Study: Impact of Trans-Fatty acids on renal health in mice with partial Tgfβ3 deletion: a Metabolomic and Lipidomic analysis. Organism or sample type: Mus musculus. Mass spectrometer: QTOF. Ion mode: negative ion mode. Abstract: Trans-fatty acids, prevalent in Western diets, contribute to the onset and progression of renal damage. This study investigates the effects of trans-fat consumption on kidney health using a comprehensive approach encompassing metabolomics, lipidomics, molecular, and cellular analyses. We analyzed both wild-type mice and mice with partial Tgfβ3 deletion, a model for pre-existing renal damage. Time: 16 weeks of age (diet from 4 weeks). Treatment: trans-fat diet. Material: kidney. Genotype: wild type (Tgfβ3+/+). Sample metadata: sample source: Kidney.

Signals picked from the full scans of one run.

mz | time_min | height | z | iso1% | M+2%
618.774 | 31.46 | 1.1e3 | - | - | -
121.029 | 31.46 | 1.1e3 | - | - | -
148.956 | 31.46 | 1.0e3 | - | - | -
170.871 | 31.47 | 2.4e3 | - | - | -
353.897 | 31.47 | 1.1e3 | - | - | -
232.892 | 31.49 | 1.2e3 | - | - | -
608.037 | 31.49 | 1.1e3 | - | - | -
233.929 | 31.49 | 1.1e3 | - | - | -
888.937 | 31.49 | 1.1e3 | - | - | -
318.891 | 31.49 | 1.0e3 | - | - | -
116.986 | 31.51 | 1.4e3 | - | - | -
203.890 | 31.51 | 1.2e3 | - | - | -
888.116 | 31.52 | 1.5e3 | - | - | -
162.933 | 31.52 | 1.4e3 | - | - | -
258.983 | 31.52 | 1.3e3 | - | - | -
166.923 | 31.52 | 1.2e3 | - | - | -
392.883 | 31.52 | 1.2e3 | - | - | -
378.081 | 31.52 | 1.1e3 | - | - | -
484.820 | 31.52 | 1.0e3 | - | - | -
651.739 | 31.52 | 9.6e2 | - | - | -
291.883 | 31.56 | 1.2e3 | - | - | -
166.866 | 31.56 | 1.1e3 | - | - | -
816.094 | 31.56 | 9.8e2 | - | - | -
219.951 | 31.57 | 1.8e3 | - | - | -
341.108 | 31.57 | 1.2e3 | - | - | -
294.883 | 31.57 | 1.2e3 | - | - | -
452.849 | 31.57 | 1.1e3 | - | - | -
267.934 | 31.59 | 1.1e3 | - | - | -
874.136 | 31.59 | 1.1e3 | - | - | -
148.940 | 31.61 | 1.2e3 | - | - | -
470.832 | 31.61 | 1.0e3 | - | - | -
458.862 | 31.61 | 1.0e3 | - | - | -
278.907 | 31.62 | 1.2e3 | - | - | -
326.877 | 31.62 | 1.2e3 | - | - | -
1045.936 | 31.62 | 1.1e3 | - | - | -
128.900 | 31.64 | 1.3e3 | - | - | -
618.777 | 31.64 | 1.3e3 | - | - | -
236.947 | 31.64 | 1.3e3 | - | - | -
94.981 | 31.64 | 1.3e3 | - | - | -
294.953 | 31.64 | 1.3e3 | - | - | -
169.929 | 31.64 | 9.9e2 | - | - | -
692.959 | 31.64 | 9.8e2 | - | - | -
439.814 | 31.66 | 1.3e3 | - | - | -
1019.956 | 31.66 | 1.2e3 | - | - | -
184.920 | 31.66 | 1.1e3 | - | - | -
582.010 | 31.66 | 1.0e3 | - | - | -
207.920 | 31.67 | 2.0e3 | - | - | -
589.762 | 31.67 | 1.4e3 | - | - | -
344.859 | 31.67 | 1.0e3 | - | - | -
525.773 | 31.69 | 1.2e3 | - | - | -
205.985 | 31.69 | 1.1e3 | - | - | -
185.925 | 31.69 | 9.7e2 | - | - | -
130.888 | 31.71 | 3.6e3 | - | - | -
310.859 | 31.71 | 1.6e3 | - | - | -
255.939 | 31.71 | 1.2e3 | - | - | -
334.870 | 31.71 | 1.1e3 | - | - | -
134.988 | 31.71 | 1.1e3 | - | - | -
1028.123 | 31.72 | 1.1e3 | - | - | -
363.926 | 31.72 | 1.1e3 | - | - | -
352.925 | 31.72 | 1.0e3 | - | - | -
225.917 | 31.74 | 1.2e3 | - | - | -
122.895 | 31.74 | 1.0e3 | - | - | -
482.813 | 31.76 | 2.0e3 | - | - | -
523.777 | 31.76 | 1.9e3 | - | - | -
233.945 | 31.76 | 1.2e3 | - | - | -
195.947 | 31.77 | 1.2e3 | - | - | -
290.928 | 31.77 | 9.8e2 | - | - | -
160.976 | 31.79 | 1.8e3 | - | - | -
879.088 | 31.79 | 1.1e3 | - | - | -
412.894 | 31.79 | 1.1e3 | - | - | -
950.945 | 31.79 | 1.0e3 | - | - | -
657.746 | 31.79 | 9.8e2 | - | - | -
372.900 | 31.79 | 9.8e2 | - | - | -
467.916 | 31.79 | 9.6e2 | - | - | -
120.939 | 31.81 | 1.8e3 | - | - | -
592.046 | 31.81 | 1.3e3 | - | - | -
258.983 | 31.82 | 1.2e3 | - | - | -
56.944 | 31.82 | 1.1e3 | - | - | -
105.014 | 31.82 | 1.1e3 | - | - | -
312.172 | 31.82 | 1.1e3 | - | - | -
800.956 | 31.82 | 9.9e2 | - | - | -
222.950 | 31.84 | 2.2e3 | - | - | -
152.898 | 31.86 | 1.8e3 | - | - | -
511.822 | 31.86 | 1.3e3 | - | - | -
91.022 | 31.87 | 1.1e3 | - | - | -
130.928 | 31.89 | 1.3e3 | - | - | -
236.928 | 31.91 | 1.4e3 | - | - | -
365.889 | 31.91 | 1.1e3 | - | - | -
652.080 | 31.94 | 1.1e3 | - | - | -
233.930 | 31.94 | 1.1e3 | - | - | -
814.098 | 31.96 | 1.6e3 | - | - | -
800.117 | 31.97 | 1.2e3 | - | - | -
741.081 | 32.04 | 1.0e3 | - | - | -
618.782 | 32.06 | 1.0e3 | - | - | -
235.999 | 32.07 | 2.6e3 | - | - | -
257.920 | 32.11 | 1.5e3 | - | - | -
384.935 | 32.11 | 1.1e3 | - | - | -
393.894 | 32.12 | 1.1e3 | - | - | -
316.948 | 32.14 | 2.0e3 | - | - | -
1036.153 | 32.14 | 1.2e3 | 1 | 82 | 83
948.152 | 32.14 | 1.2e3 | - | - | -
248.878 | 32.14 | 1.1e3 | - | - | -
460.212 | 32.14 | 1.1e3 | - | - | -
874.135 | 32.14 | 1.0e3 | 1 | 69 | -
890.114 | 32.14 | 1.0e3 | - | - | -
439.887 | 32.14 | 1.0e3 | - | - | -
962.135 | 32.16 | 1.4e3 | 1 | 80 | -
294.953 | 32.16 | 1.2e3 | - | - | -
530.865 | 32.17 | 1.2e3 | - | - | -
452.920 | 32.17 | 1.0e3 | - | - | -
136.894 | 32.17 | 9.8e2 | - | - | -
478.828 | 32.21 | 1.6e3 | - | - | -
462.880 | 32.24 | 2.1e3 | - | - | -
610.807 | 32.24 | 1.9e3 | - | - | -
680.791 | 32.24 | 1.3e3 | - | - | -
1045.935 | 32.24 | 1.2e3 | - | - | -
746.778 | 32.27 | 1.2e3 | - | - | -
196.924 | 32.27 | 1.1e3 | - | - | -
132.934 | 32.29 | 1.5e3 | - | - | -
546.815 | 32.29 | 1.1e3 | - | - | -
205.986 | 32.29 | 9.9e2 | - | - | -
408.843 | 32.31 | 1.8e3 | - | - | -
398.886 | 32.31 | 1.8e3 | - | - | -
464.878 | 32.31 | 1.2e3 | - | - | -
544.819 | 32.32 | 1.7e3 | - | - | -
612.805 | 32.32 | 1.6e3 | - | - | -
532.866 | 32.32 | 9.7e2 | - | - | -
968.004 | 32.34 | 2.9e3 | - | - | -
760.735 | 32.34 | 1.2e3 | - | - | -
542.821 | 32.36 | 2.5e3 | - | - | -
328.875 | 32.36 | 1.4e3 | - | - | -
196.922 | 32.36 | 1.0e3 | - | - | -
740.764 | 32.36 | 1.0e3 | - | - | -
214.913 | 32.37 | 1.4e3 | - | - | -
598.849 | 32.37 | 1.2e3 | - | - | -
795.720 | 32.37 | 1.1e3 | - | - | -
676.792 | 32.39 | 1.9e3 | - | - | -
678.793 | 32.39 | 1.7e3 | - | - | -
624.762 | 32.39 | 1.5e3 | - | - | -
756.739 | 32.39 | 1.3e3 | 1 | 60 | 109
330.897 | 32.41 | 1.8e3 | - | - | -
88.945 | 32.41 | 1.4e3 | - | - | -
194.924 | 32.42 | 2.9e3 | - | - | -
390.874 | 32.42 | 1.6e3 | - | - | -
692.749 | 32.42 | 1.2e3 | - | - | -
475.837 | 32.42 | 1.1e3 | - | - | -
326.877 | 32.44 | 2.6e3 | - | - | -
476.831 | 32.46 | 2.6e3 | - | - | -
344.855 | 32.46 | 1.6e3 | - | - | -
604.792 | 32.46 | 1.4e3 | - | - | -
341.858 | 32.46 | 1.2e3 | - | - | -
824.723 | 32.46 | 1.1e3 | - | - | -
339.862 | 32.47 | 2.1e3 | - | - | -
148.940 | 32.47 | 1.8e3 | - | - | -
744.778 | 32.47 | 1.2e3 | - | - | -
410.841 | 32.47 | 1.1e3 | - | - | -
508.874 | 32.47 | 1.1e3 | - | - | -
540.820 | 32.49 | 2.5e3 | - | - | -
826.722 | 32.49 | 1.1e3 | - | - | -
296.869 | 32.49 | 1.1e3 | - | - | -
294.876 | 32.51 | 1.1e3 | - | - | -
208.870 | 32.51 | 1.0e3 | - | - | -
206.874 | 32.52 | 1.3e3 | - | - | -
250.145 | 32.52 | 1.2e3 | - | - | -
594.836 | 32.52 | 1.0e3 | - | - | -
114.932 | 32.52 | 1.0e3 | - | - | -
188.946 | 32.54 | 2.3e3 | - | - | -
473.837 | 32.54 | 1.4e3 | - | - | -
170.912 | 32.56 | 2.2e3 | - | - | -
203.973 | 32.56 | 2.0e3 | - | - | -
622.765 | 32.56 | 1.7e3 | - | - | -
688.753 | 32.56 | 1.6e3 | - | - | -
690.752 | 32.56 | 1.5e3 | - | - | -
686.752 | 32.56 | 1.5e3 | - | - | -
754.735 | 32.56 | 1.3e3 | - | - | -
674.781 | 32.56 | 1.2e3 | - | - | -
248.875 | 32.56 | 1.2e3 | - | - | -
486.791 | 32.56 | 1.1e3 | - | - | -
120.897 | 32.56 | 1.1e3 | - | - | -
191.931 | 32.57 | 3.1e3 | - | - | -
620.769 | 32.57 | 2.1e3 | - | - | -
618.768 | 32.57 | 1.9e3 | - | - | -
471.836 | 32.57 | 1.8e3 | - | - | -
56.964 | 32.57 | 1.4e3 | - | - | -
470.824 | 32.57 | 1.3e3 | - | - | -
484.795 | 32.57 | 1.2e3 | - | - | -
158.869 | 32.57 | 1.1e3 | - | - | -
354.980 | 32.57 | 1.0e3 | - | - | -
768.699 | 32.57 | 9.9e2 | - | - | -
404.847 | 32.59 | 3.0e3 | - | - | -
608.805 | 32.59 | 1.7e3 | - | - | -
97.946 | 32.59 | 1.6e3 | - | - | -
672.778 | 32.59 | 1.6e3 | - | - | -
353.899 | 32.59 | 1.4e3 | - | - | -
538.809 | 32.59 | 1.0e3 | - | - | -
323.885 | 32.61 | 1.3e3 | - | - | -
178.911 | 32.61 | 1.3e3 | - | - | -
353.901 | 32.61 | 1.2e3 | - | - | -
214.921 | 32.61 | 1.2e3 | - | - | -
822.721 | 32.61 | 1.1e3 | - | - | -
